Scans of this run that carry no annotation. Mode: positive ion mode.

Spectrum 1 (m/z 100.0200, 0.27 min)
56.9653 21
58.9538 53
58.9610 15
58.9983 93
59.9546 4
59.9990 6
77.0086 77
78.0094 5
82.0139 100
83.0145 6
95.0190 17

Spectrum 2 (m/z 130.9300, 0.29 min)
56.9653 20
60.9582 7
70.9801 15
71.9296 5
71.9522 84
72.9374 14
75.9450 6
84.0115 16
84.0809 8
84.9598 49
88.9527 100
88.9903 34
90.9033 13
90.9477 7
97.0077 7
100.0244 7
102.0220 82
102.9702 10
106.9632 20
107.0009 83
107.9505 5
112.0061 6
113.9638 8
120.0324 28
124.9739 8
125.0113 18
125.9609 5
130.9330 9

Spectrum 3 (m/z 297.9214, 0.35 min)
84.9598 17
158.9281 11
176.9385 7
204.9335 15
214.9178 12
222.9429 3
228.8991 4
232.9285 75
238.8843 4
246.9120 4
250.9384 41
256.8943 50
274.9058 100
292.9166 28
297.9211 5

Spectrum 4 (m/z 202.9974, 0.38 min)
66.9071 8
82.0137 13
84.9598 16
100.0244 100
111.1145 8
118.0348 33
133.9812 11
138.9868 13
145.9898 32
147.9915 61
156.9968 66
157.0982 9
175.9692 7
179.9798 82
197.9914 75

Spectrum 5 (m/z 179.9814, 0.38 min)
56.9653 100
72.9373 4
82.0137 7
84.9601 4
97.9916 31
98.9839 4
100.0244 60
116.0017 25
116.9720 14
118.0350 25
132.9644 6
134.0129 13
138.9556 3
141.9699 5
155.9749 7
174.9395 5
179.9795 27

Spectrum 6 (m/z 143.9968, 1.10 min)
62.9294 12
78.9972 3
84.9598 100
97.0077 15
102.9702 19
103.9557 5
120.0236 36
120.9808 6
121.9661 51
122.0192 46

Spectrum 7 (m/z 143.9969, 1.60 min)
62.9294 5
84.9599 100
97.0077 13
102.9703 19
120.0237 33
120.9810 7
121.9663 28
122.0193 43

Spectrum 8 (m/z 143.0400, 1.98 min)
60.9581 4
78.9972 6
79.0181 4
84.9598 73
97.0076 28
102.0131 7
102.9703 14
120.0237 100
120.9809 6

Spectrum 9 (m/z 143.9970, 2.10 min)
62.9295 5
78.9972 6
84.9599 100
97.0078 21
102.0129 4
102.9704 18
120.0237 53
120.9809 6
121.9662 28
122.0194 58

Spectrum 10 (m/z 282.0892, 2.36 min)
68.0500 4
108.0444 31
109.0483 6
122.0710 3
124.0871 69
125.0906 14
157.0148 4
158.0069 46
159.0098 3
167.0419 3
204.0438 5
205.0468 13
206.0391 100
207.0425 14
213.1143 4
282.0898 25

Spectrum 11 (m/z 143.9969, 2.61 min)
56.9653 5
60.9582 5
60.9869 4
62.9294 8
78.9973 7
79.0181 19
84.9599 100
88.0232 11
97.0077 31
102.0129 5
102.9703 18
103.9558 4
120.0236 71
120.9811 6
121.9662 38
122.0193 86

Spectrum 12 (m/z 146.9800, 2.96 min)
64.9276 20
97.0076 10
105.9537 9
122.0190 12
123.0231 4
123.9645 100
124.0147 28
128.9511 10
130.0287 9
142.0253 5

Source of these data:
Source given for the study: C57BL/6N
Acquired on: Q Exactive
Material: drinking water
Latitude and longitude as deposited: 42.06 N, 87.67 W
Time: pre sleep deprivation
Method: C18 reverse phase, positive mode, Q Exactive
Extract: methanol-water (1:1)
Dataset: ONR Primary - Stool
